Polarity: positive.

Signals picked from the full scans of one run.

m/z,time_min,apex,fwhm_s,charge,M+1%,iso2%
738.706,16.15,1.8e1,6,-,-,-
496.481,16.16,6.0e1,33,-,-,-
546.497,16.16,5.3e1,18,-,-,-
680.703,16.16,3.2e1,4,-,-,-
470.469,16.16,2.8e1,4,-,-,-
500.507,16.16,2.1e1,4,-,-,-
736.732,16.16,1.6e1,3,-,-,-
644.603,16.17,6.2e1,5,-,-,-
139.988,16.17,5.6e1,10,-,-,-
549.511,16.17,4.8e1,7,-,-,-
678.673,16.17,4.4e1,7,-,-,-
555.561,16.17,4.3e1,9,-,-,-
484.477,16.17,4.1e1,4,-,-,-
531.393,16.17,2.4e1,4,-,-,-
559.504,16.17,2.3e1,9,-,-,-
102.090,16.17,1.8e1,7,-,-,-
481.454,16.17,1.5e1,4,-,-,-
575.394,16.17,1.3e1,5,-,-,-
674.664,16.18,5.7e1,3,-,-,-
658.619,16.18,5.6e1,8,-,-,-
551.530,16.18,5.4e1,8,-,-,-
603.561,16.18,4.5e1,8,-,-,-
670.635,16.18,4.5e1,9,-,-,-
587.529,16.18,3.5e1,4,-,-,-
535.502,16.18,3.2e1,5,-,-,-
559.493,16.18,3.0e1,4,-,-,-
712.670,16.18,2.6e1,5,-,-,-
397.294,16.18,2.4e1,4,-,-,-
715.684,16.18,1.9e1,6,-,-,-
105.951,16.18,1.1e1,6,-,-,-
642.598,16.19,4.8e1,6,1,52,-
689.691,16.19,2.9e1,6,-,-,-
478.444,16.19,2.2e1,3,-,-,-
421.330,16.19,1.9e1,4,-,-,-
558.498,16.19,4.0e1,4,-,-,-
673.640,16.19,3.0e1,3,-,-,-
480.438,16.19,2.9e1,4,-,-,-
584.503,16.19,2.6e1,7,-,-,-
442.436,16.19,1.2e1,6,-,-,-
532.489,16.20,3.9e1,7,-,-,-
659.628,16.20,3.6e1,3,-,-,-
575.411,16.20,1.9e1,6,-,-,-
694.612,16.20,1.5e1,4,-,-,-
637.645,16.21,5.2e1,11,-,-,-
623.619,16.21,4.7e1,4,-,-,-
140.991,16.21,3.6e1,7,-,-,-
716.702,16.21,3.4e1,7,-,-,-
103.958,16.21,2.6e1,8,-,-,-
149.935,16.21,1.2e1,3,-,-,-
597.609,16.22,5.7e1,6,-,-,-
570.590,16.22,4.8e1,5,-,-,-
430.909,16.22,4.4e1,6,-,-,-
728.709,16.22,1.9e1,3,-,-,-
170.093,16.22,1.6e1,13,-,-,-
440.425,16.22,1.3e1,4,-,-,-
520.478,16.23,5.1e1,3,-,-,-
617.572,16.23,4.5e1,6,-,-,-
537.511,16.23,3.9e1,5,-,-,-
704.699,16.23,3.1e1,8,-,-,-
612.529,16.23,3.1e1,9,-,-,-
186.977,16.23,2.5e1,4,-,-,-
306.896,16.23,1.2e1,6,-,-,-
628.575,16.24,5.5e1,4,-,-,-
589.548,16.24,4.1e1,12,-,-,-
627.578,16.24,2.4e1,4,-,-,-
158.963,16.24,6.0e1,11,-,-,-
600.549,16.24,5.0e1,6,-,-,-
633.614,16.24,4.6e1,14,-,-,-
430.917,16.24,4.6e1,7,-,-,-
549.515,16.24,4.1e1,3,-,-,-
129.988,16.24,2.8e1,17,-,-,-
575.533,16.25,4.4e1,15,-,-,-
656.611,16.25,4.2e1,3,1,62,-
525.517,16.25,3.9e1,11,-,-,-
626.568,16.25,3.5e1,6,-,-,-
407.328,16.25,2.2e1,8,-,-,-
537.896,16.25,1.4e1,6,-,-,-
142.991,16.25,1.4e1,4,-,-,-
619.595,16.26,6.1e1,20,-,-,-
694.711,16.26,3.5e1,6,-,-,-
665.666,16.26,3.5e1,11,-,-,-
480.450,16.26,3.3e1,6,-,-,-
587.514,16.26,3.1e1,6,-,-,-
466.425,16.26,2.8e1,11,-,-,-
527.546,16.26,2.8e1,4,-,-,-
533.484,16.26,2.5e1,7,-,-,-
701.674,16.26,2.5e1,8,-,-,-
468.464,16.26,2.5e1,2,-,-,-
186.981,16.26,2.2e1,6,-,-,-
223.987,16.26,2.0e1,7,-,-,-
745.721,16.26,1.7e1,6,-,-,-
621.611,16.27,5.9e1,30,-,-,-
678.683,16.27,5.3e1,6,-,-,-
649.638,16.27,4.5e1,12,-,-,-
500.521,16.27,2.5e1,5,-,-,-
463.373,16.27,1.4e1,5,-,-,-
171.147,16.27,1.2e1,4,-,-,-
146.982,16.28,5.8e1,25,-,-,-
658.613,16.28,5.7e1,4,-,-,-
537.518,16.28,5.3e1,17,-,-,-
663.464,16.28,2.3e1,5,-,-,-
613.536,16.28,2.3e1,3,-,-,-
519.465,16.28,2.2e1,8,-,-,-
529.548,16.28,1.4e1,4,-,-,-
733.755,16.28,1.1e1,3,-,-,-
686.657,16.29,3.9e1,8,-,-,-
561.511,16.29,3.5e1,8,-,-,-
667.686,16.29,2.4e1,6,-,-,-
111.518,16.29,2.3e1,7,-,-,-
544.473,16.29,2.1e1,4,-,-,-
145.953,16.29,2.0e1,5,-,-,-
147.935,16.29,2.0e1,6,-,-,-
746.741,16.29,1.9e1,7,-,-,-
742.709,16.29,1.8e1,5,-,-,-
158.964,16.30,5.3e1,3,-,-,-
700.675,16.30,3.8e1,9,-,-,-
102.088,16.30,2.3e1,4,-,-,-
112.520,16.30,1.4e1,6,-,-,-
102.129,16.30,1.3e1,6,-,-,-
609.611,16.30,6.4e1,20,-,-,-
607.603,16.30,6.4e1,15,-,-,-
569.586,16.30,4.7e1,6,-,-,-
572.516,16.30,4.4e1,3,-,-,-
518.468,16.30,4.0e1,12,-,-,-
714.680,16.30,3.3e1,3,-,-,-
669.615,16.30,1.9e1,3,-,-,-
473.359,16.30,1.2e1,5,-,-,-
100.013,16.30,1.0e1,5,-,-,-
663.662,16.31,4.3e1,20,-,-,-
542.555,16.31,3.7e1,5,-,-,-
631.599,16.31,3.7e1,5,-,-,-
480.438,16.31,3.6e1,6,-,-,-
559.496,16.31,2.7e1,3,-,-,-
713.663,16.31,1.5e1,6,-,-,-
422.338,16.31,1.5e1,5,-,-,-
605.886,16.31,1.5e1,4,-,-,-
537.878,16.31,1.5e1,5,-,-,-
515.872,16.31,1.3e1,4,-,-,-
652.671,16.32,5.6e1,14,-,-,-
702.680,16.32,3.5e1,9,-,-,-
470.466,16.32,2.2e1,6,-,-,-
478.443,16.32,2.0e1,5,-,-,-
469.920,16.32,2.0e1,6,-,-,-
186.151,16.32,1.8e1,7,-,-,-
717.680,16.32,1.5e1,4,-,-,-
658.626,16.33,6.3e1,8,-,-,-
656.603,16.33,5.6e1,8,-,-,-
139.990,16.33,4.4e1,9,-,-,-
692.704,16.33,4.2e1,6,-,-,-
645.618,16.33,4.1e1,6,-,-,-
549.524,16.33,3.7e1,7,-,-,-
689.668,16.33,2.6e1,4,-,-,-
456.456,16.33,2.0e1,4,-,-,-
526.421,16.33,1.7e1,6,-,-,-
586.527,16.34,4.9e1,12,-,-,-
539.535,16.34,4.6e1,5,-,-,-
583.597,16.34,4.5e1,5,-,-,-
677.675,16.34,3.1e1,4,-,-,-
726.674,16.34,2.3e1,8,-,-,-
513.511,16.34,2.2e1,6,-,-,-
557.576,16.34,2.0e1,4,-,-,-
401.283,16.34,1.2e1,5,-,-,-
149.931,16.34,1.1e1,4,-,-,-
567.576,16.35,5.7e1,8,-,-,-
487.361,16.35,2.8e1,13,-,-,-
495.466,16.35,2.0e1,5,-,-,-
496.313,16.35,1.3e1,6,-,-,-
679.567,16.35,9.8e0,4,-,-,-
660.635,16.35,6.3e1,11,1,64,-
591.559,16.35,5.8e1,40,-,-,-
551.540,16.35,5.1e1,5,-,-,-
572.527,16.35,4.7e1,4,-,-,-
443.334,16.35,3.3e1,15,-,-,-
670.622,16.35,3.1e1,3,-,-,-
684.630,16.35,3.0e1,5,-,-,-
581.579,16.36,6.4e1,9,-,-,-
527.531,16.36,2.8e1,7,-,-,-
499.500,16.36,2.6e1,7,-,-,-
687.662,16.36,2.3e1,10,-,-,-
401.939,16.36,1.8e1,8,-,-,-
105.955,16.36,1.5e1,6,-,-,-
441.334,16.37,5.0e1,4,-,-,-
532.476,16.37,4.5e1,4,-,-,-
637.639,16.37,4.5e1,6,-,-,-
628.596,16.37,4.4e1,4,-,-,-
563.523,16.37,4.3e1,8,-,-,-
143.958,16.37,4.3e1,7,-,-,-
506.466,16.37,4.0e1,35,-,-,-
485.495,16.37,1.8e1,5,-,-,-
338.345,16.38,4.7e1,6,-,-,-
559.505,16.38,2.1e1,7,-,-,-
593.584,16.39,6.4e1,21,-,-,-
498.494,16.39,4.5e1,4,-,-,-
659.632,16.39,3.2e1,10,-,-,-
103.959,16.39,2.8e1,7,-,-,-
100.508,16.39,2.6e1,10,-,-,-
730.702,16.39,2.5e1,6,-,-,-
556.470,16.39,2.0e1,6,-,-,-
115.089,16.39,1.9e1,10,-,-,-
655.588,16.39,1.7e1,3,-,-,-
